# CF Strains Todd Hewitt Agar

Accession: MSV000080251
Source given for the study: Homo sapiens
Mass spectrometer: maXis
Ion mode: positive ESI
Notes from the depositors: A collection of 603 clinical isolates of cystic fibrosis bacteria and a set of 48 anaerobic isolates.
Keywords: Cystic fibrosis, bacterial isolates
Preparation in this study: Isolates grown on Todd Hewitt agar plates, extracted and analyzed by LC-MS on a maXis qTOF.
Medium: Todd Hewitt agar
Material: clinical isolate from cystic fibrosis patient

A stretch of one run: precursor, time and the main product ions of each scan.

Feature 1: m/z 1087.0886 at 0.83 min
strong (>30%): 922.010
medium (5-30%): 120.080 120.960 166.086 215.138 258.189 477.153 923.010
weak (<5%): 253.144 314.908 350.125 536.240 619.270 924.026

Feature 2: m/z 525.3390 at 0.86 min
strong (>30%): 166.087 244.166 341.218
medium (5-30%): 86.098 110.071 120.081 157.133 185.126 201.123 227.112 245.172 251.145 306.078 342.221

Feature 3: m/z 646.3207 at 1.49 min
strong (>30%): 173.088 201.086 244.165 315.204 646.322
medium (5-30%): 167.067 215.143 314.128 332.126 366.154 413.274 426.192 446.240 466.191

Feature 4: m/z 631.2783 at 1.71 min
strong (>30%): 244.129 263.104
medium (5-30%): 86.095 164.133 187.107 200.113 227.079 231.095 244.276 264.110 351.156 352.180 384.181 631.274

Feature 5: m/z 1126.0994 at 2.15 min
strong (>30%): 188.070 205.097 206.097 922.016
medium (5-30%): 189.071 259.135 348.177 495.699 501.184 523.210 612.738 616.736 617.136 923.031

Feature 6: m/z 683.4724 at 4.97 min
strong (>30%): 353.229
medium (5-30%): 87.046 138.079 177.115 190.099 194.121 226.121 229.157 329.195 344.177 351.216 354.236 369.198 565.307

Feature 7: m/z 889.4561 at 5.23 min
strong (>30%): 383.228
medium (5-30%): 118.083 128.071 178.796 226.082 269.072 384.232 387.431 399.195 440.202 453.247 526.256 813.381 841.352

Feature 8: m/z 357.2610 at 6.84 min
strong (>30%): 357.261
medium (5-30%): 107.086 109.105 130.999 153.998 194.016 202.118 221.186 223.026 227.136 242.220 244.885 262.249 309.776

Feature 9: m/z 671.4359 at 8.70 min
strong (>30%): 325.272 326.279 671.432
medium (5-30%): 95.087 97.063 109.110 153.129 165.169 265.252 346.803 350.263 372.280 465.356 476.976

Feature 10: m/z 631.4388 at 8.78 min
strong (>30%): 631.440
medium (5-30%): 205.076 216.086 232.076 271.239 283.268 286.272 313.263 380.343 387.232 430.303 550.275 614.255 629.374

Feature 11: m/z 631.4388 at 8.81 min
strong (>30%): 631.439
medium (5-30%): 127.079 176.060 285.247 285.256 288.125 292.097 299.206 341.301 375.200 427.790 628.954 629.421 629.727

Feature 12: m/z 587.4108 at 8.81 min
strong (>30%): 587.411
medium (5-30%): 111.041 135.001 138.907 209.075 250.926 283.263 321.133 339.881 369.041 378.720 459.326 460.317 489.227

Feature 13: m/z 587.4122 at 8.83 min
strong (>30%): 587.410
medium (5-30%): 133.088 138.058 285.268 374.431 432.875 451.261 585.232
weak (<5%): 243.001 314.291 368.343 433.848 459.367 461.854

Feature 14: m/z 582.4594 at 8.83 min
strong (>30%): 283.261
medium (5-30%): 117.962 177.070 177.109 181.946 184.891 185.896 186.832 238.101 282.892 283.295 284.263 285.269 564.485

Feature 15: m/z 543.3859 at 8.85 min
strong (>30%): 543.388
medium (5-30%): 87.045 152.996 183.125 189.193 228.036 229.193 256.263 271.232 284.305 318.904 465.296 469.676 520.259

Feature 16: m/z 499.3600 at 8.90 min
strong (>30%): 499.361
weak (<5%): 198.088 210.186 217.099 223.038 243.134 255.224 256.314 304.911 323.997 377.306 377.982 380.354 424.520

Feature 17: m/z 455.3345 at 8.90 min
strong (>30%): 455.333
medium (5-30%): 107.964 109.107 112.034 137.132 162.135 162.997 215.042 270.251 312.293 391.193
weak (<5%): 103.901 221.236 353.289

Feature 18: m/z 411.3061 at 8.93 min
strong (>30%): 411.309
medium (5-30%): 84.078 85.069 95.085 153.956 173.116 207.157 207.257 234.121 251.185 263.138 282.173 285.244 371.160

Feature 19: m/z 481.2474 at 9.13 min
strong (>30%): 481.248
medium (5-30%): 84.961 104.053 202.910 223.097 228.226 244.851 255.236 275.078 284.295 393.177 425.194 426.182 442.373

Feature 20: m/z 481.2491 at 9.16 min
strong (>30%): 481.246
medium (5-30%): 162.052 176.114 207.037 245.156 251.207 269.255 348.145 359.018 367.292 425.180 426.192 474.527 475.822

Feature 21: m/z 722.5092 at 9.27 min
strong (>30%): 325.276 685.436
medium (5-30%): 87.043 109.099 140.072 151.145 152.151 167.819 179.120 275.115 381.299 574.276 685.354 686.434

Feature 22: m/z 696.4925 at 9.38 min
strong (>30%): 325.272 376.262 559.508 696.496
medium (5-30%): 95.086 120.965 164.009 214.136 294.286 325.330 374.254 523.469 646.242 653.446

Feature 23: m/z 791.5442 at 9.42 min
strong (>30%): 791.541
medium (5-30%): 127.101 130.085 216.165 232.033 247.245 255.198 297.174 606.538 663.452 703.441 734.466 788.804 789.513

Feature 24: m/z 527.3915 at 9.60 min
strong (>30%): 527.391
medium (5-30%): 525.354
weak (<5%): 202.101 244.090 270.029 277.144 296.332 345.187 346.362 359.277 395.115 434.461 454.256 456.954

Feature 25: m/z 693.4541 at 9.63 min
strong (>30%): 120.967 693.453
medium (5-30%): 84.084 185.075 437.205 438.224 505.349 506.354 537.359 549.479 550.503 555.476 653.451 691.454

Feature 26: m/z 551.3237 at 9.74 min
strong (>30%): 551.324
medium (5-30%): 105.031 119.083 132.104 256.161 298.350 332.264 341.300 391.248 415.269 513.312 513.352 536.755 544.238

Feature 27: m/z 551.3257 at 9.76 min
strong (>30%): 551.325
medium (5-30%): 115.967 547.555 549.440
weak (<5%): 86.099 117.087 125.032 209.142 227.145 296.298 311.177 426.078 531.331 549.314

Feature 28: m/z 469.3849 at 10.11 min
strong (>30%): 469.385
medium (5-30%): 138.144 139.076 154.083 176.077 197.138 270.332 300.907 302.828 321.989 326.237 425.274 427.314 466.526

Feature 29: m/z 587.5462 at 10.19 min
strong (>30%): 587.544
medium (5-30%): 143.071 177.143 247.092 249.143 266.853 272.966 286.804 317.995 384.280 511.881 528.452 565.383 573.394

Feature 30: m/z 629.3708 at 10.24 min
strong (>30%): 629.369
medium (5-30%): 115.071 133.079 158.961 175.149 215.170 223.064 295.914 311.292 383.224 426.746 516.257 626.324 627.156

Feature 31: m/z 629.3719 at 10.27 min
strong (>30%): 629.371
medium (5-30%): 85.104 125.130 190.041 229.948 236.961 256.900 279.265 299.295 330.155 337.093 403.160 443.896 626.090

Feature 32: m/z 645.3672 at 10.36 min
strong (>30%): 645.366
medium (5-30%): 132.102 133.084 177.117 184.127 208.777 261.165 305.178 306.263 357.234 397.779 436.801 466.287 475.307

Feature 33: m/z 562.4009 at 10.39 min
strong (>30%): 282.278 299.305 307.109 310.310 327.337 363.170 419.233 475.298 559.516 560.365 560.523
medium (5-30%): 311.311 476.296 559.383

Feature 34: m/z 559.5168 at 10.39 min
strong (>30%): 363.173 419.235 420.239 559.513
medium (5-30%): 215.126 220.861 251.043 268.814 307.111 350.410 363.358 474.369 475.342 516.320

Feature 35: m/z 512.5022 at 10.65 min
strong (>30%): 381.797 512.502
medium (5-30%): 107.966 154.082 176.063 228.233 256.264 262.017 283.268 302.824 375.015 382.338 426.796 510.268

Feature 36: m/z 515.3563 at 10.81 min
strong (>30%): 256.263 515.355
medium (5-30%): 134.999 167.104 168.046 176.068 204.062 228.228 270.284 283.267 354.831 363.798 513.420 513.501

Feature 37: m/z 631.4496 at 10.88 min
strong (>30%): 563.460 564.466
medium (5-30%): 139.039 157.115 158.962 283.275 285.241 341.929 391.134 412.289 440.369 452.972 527.383 565.490

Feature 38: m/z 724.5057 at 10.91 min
strong (>30%): 605.372 661.440 662.443 679.449 680.449 685.432
medium (5-30%): 164.007 313.186 493.247 549.316 581.497 606.377 663.440 679.573

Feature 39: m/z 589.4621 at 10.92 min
strong (>30%): 587.547
medium (5-30%): 105.000 110.107 123.014 162.047 254.875 284.272 310.312 329.174 352.979 460.327 496.828 510.107 553.862

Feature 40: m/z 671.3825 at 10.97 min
strong (>30%): 671.385
medium (5-30%): 107.966 118.087 125.070 135.002 143.116 233.228 285.264 299.258 299.306 425.270 430.922 609.240 669.438

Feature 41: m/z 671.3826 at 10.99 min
strong (>30%): 671.383
medium (5-30%): 111.120 119.005 233.176 240.087 309.325 310.697 357.982 533.496 617.506 627.460 647.420 669.433 669.523

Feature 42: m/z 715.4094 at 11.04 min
strong (>30%): 669.404 670.410
medium (5-30%): 176.069 293.015 333.211 437.208 534.611 589.475 609.823 643.526 645.534 669.527 671.405 687.411

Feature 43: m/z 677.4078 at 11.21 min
strong (>30%): 677.411
medium (5-30%): 68.048 233.074 324.897 326.066 356.214 368.066 390.962 438.316 507.346 565.470 631.302 663.427 675.490

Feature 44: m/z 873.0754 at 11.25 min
strong (>30%): 87.043 200.119 229.140 873.074
medium (5-30%): 117.090 258.165 261.164 287.178 316.208 345.718 472.812 533.307 870.610 871.095

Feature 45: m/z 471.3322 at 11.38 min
strong (>30%): 471.329
medium (5-30%): 90.980 135.009 162.050 224.978 287.177 336.799 337.160 425.283 429.287 469.232 469.280 469.374 469.389

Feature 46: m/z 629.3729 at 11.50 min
strong (>30%): 629.373
medium (5-30%): 86.093 135.004 190.052 216.110 291.191 440.803
weak (<5%): 51.009 226.947 270.971 302.863 351.923 434.955 514.282

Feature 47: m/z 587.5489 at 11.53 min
strong (>30%): 587.548
medium (5-30%): 132.993 158.967 254.238 259.117 283.174 304.332 315.128 315.206 337.964 411.268 473.164 584.584 585.436

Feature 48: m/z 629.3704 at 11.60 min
strong (>30%): 629.372
medium (5-30%): 158.963 175.041 176.064 178.004 356.918 426.997 447.926 470.092 573.908 626.324 626.384 627.404 627.463

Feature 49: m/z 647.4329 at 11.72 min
strong (>30%): 647.435
medium (5-30%): 109.147 137.132 189.121 199.083 226.952 280.297 293.682 312.042 324.971 600.469 608.435 609.691 645.410

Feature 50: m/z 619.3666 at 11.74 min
strong (>30%): 619.368
medium (5-30%): 135.001 186.123 204.067 244.164 254.888 362.994 415.812 432.908 515.201 586.367 592.138 594.898 617.396

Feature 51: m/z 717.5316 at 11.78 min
strong (>30%): 474.313 530.373 531.379 586.438
medium (5-30%): 136.015 176.065 218.926 226.949 289.998 323.264 342.109 475.323 587.441 588.441

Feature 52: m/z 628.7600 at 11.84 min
strong (>30%): 530.372 586.436 587.441
medium (5-30%): 154.870 186.119 229.135 270.977 313.805 398.278 409.267 475.054 503.322 531.367 608.416

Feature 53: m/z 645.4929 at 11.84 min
strong (>30%): 608.421
medium (5-30%): 90.973 135.000 216.917 222.142 226.960 286.138 317.121 371.149 498.313 608.525 609.418 643.389 643.526

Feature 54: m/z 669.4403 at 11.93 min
strong (>30%): 669.438
medium (5-30%): 117.091 157.120 200.119 226.952 319.217 320.874 430.926 495.416 506.916 538.550 624.378 666.436 667.088

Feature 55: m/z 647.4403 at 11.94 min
strong (>30%): 608.419
medium (5-30%): 90.977 132.986 134.020 157.125 204.059 265.161 307.297 349.277 535.332 536.344 609.424 645.482 647.446

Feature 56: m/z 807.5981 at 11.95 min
strong (>30%): 805.530 807.599
medium (5-30%): 101.096 175.031 186.127 210.882 394.232 438.953 468.837 523.320 524.332 525.339 740.452 750.711

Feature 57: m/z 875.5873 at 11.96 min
strong (>30%): 807.595 808.597
medium (5-30%): 135.002 175.129 203.120 216.927 217.082 255.155 316.202 653.643 734.977 810.604 872.587 873.621

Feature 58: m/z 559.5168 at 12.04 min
strong (>30%): 559.516
medium (5-30%): 133.084 168.074 184.079 196.990 216.920 226.959 256.986 268.822 290.950 302.949 357.141 506.776 515.331

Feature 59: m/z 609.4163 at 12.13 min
strong (>30%): 609.415
medium (5-30%): 184.892 283.257 324.307 606.395
weak (<5%): 150.979 176.066 226.962 270.984 315.223 359.052 369.203 379.282 606.823

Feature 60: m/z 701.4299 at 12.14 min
strong (>30%): 701.431
medium (5-30%): 90.975 158.969 273.200 311.293 383.046 389.254 396.397 448.390 452.783 467.215 620.930 698.942 699.450

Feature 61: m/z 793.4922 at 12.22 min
strong (>30%): 793.494
medium (5-30%): 88.110 158.016 158.964 233.180 250.228 253.060 253.098 420.231 525.336 532.312 566.032 600.981 661.543

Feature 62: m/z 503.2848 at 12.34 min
strong (>30%): 176.066 503.283
medium (5-30%): 94.915 134.019 135.002 162.997 175.035 348.288 353.236 355.196 367.081 457.277 459.400 501.330

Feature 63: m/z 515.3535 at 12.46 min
strong (>30%): 162.046 228.236 515.350
medium (5-30%): 95.083 118.968 175.032 185.887 205.147 226.946 257.260 266.904 283.275 344.875 469.321

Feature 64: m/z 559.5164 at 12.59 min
strong (>30%): 559.517
medium (5-30%): 104.126 120.989 122.984 176.064 205.943 256.957 270.976 283.146 367.878 421.229 457.288 513.448 515.322

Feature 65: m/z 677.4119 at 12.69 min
strong (>30%): 677.409
medium (5-30%): 135.007 149.136 184.886 189.075 204.986 210.051 220.065 298.025 383.031 515.437 551.330 585.531 638.966

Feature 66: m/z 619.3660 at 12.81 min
strong (>30%): 619.366
medium (5-30%): 218.986 294.825 299.307 338.345 339.244 405.212 469.426 537.399 574.357 575.392 587.582 616.571 617.407

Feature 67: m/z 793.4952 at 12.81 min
strong (>30%): 793.487
medium (5-30%): 124.883 132.121 279.147 418.960 421.650 537.397 692.614 736.496 747.461 789.354 790.276 791.520 791.578

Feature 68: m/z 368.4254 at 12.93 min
strong (>30%): 324.324 368.425
medium (5-30%): 106.955 109.101 123.119 235.130 256.258 292.088 309.948 322.301 324.872 325.323 326.964 328.400

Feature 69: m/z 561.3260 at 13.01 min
strong (>30%): 559.377 559.509 561.326
medium (5-30%): 90.981 175.029 218.919 255.047 258.890 457.285 469.336 495.090 515.327 557.448 559.609

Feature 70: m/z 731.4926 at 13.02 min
strong (>30%): 686.442 687.446
medium (5-30%): 685.440 688.446 689.451
weak (<5%): 84.901 146.978 184.073 671.512 687.159 687.562 687.946 688.511 704.445

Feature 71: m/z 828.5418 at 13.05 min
strong (>30%): 165.114 166.096
medium (5-30%): 90.975 124.087 167.106 171.069 506.782 537.395 539.459 551.321 663.450 664.470 689.437 828.534

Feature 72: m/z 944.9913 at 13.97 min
strong (>30%): 133.987 155.078 175.033 235.035 596.864 640.820 646.383 651.853 663.794 689.028 691.917 763.204 791.985 803.760
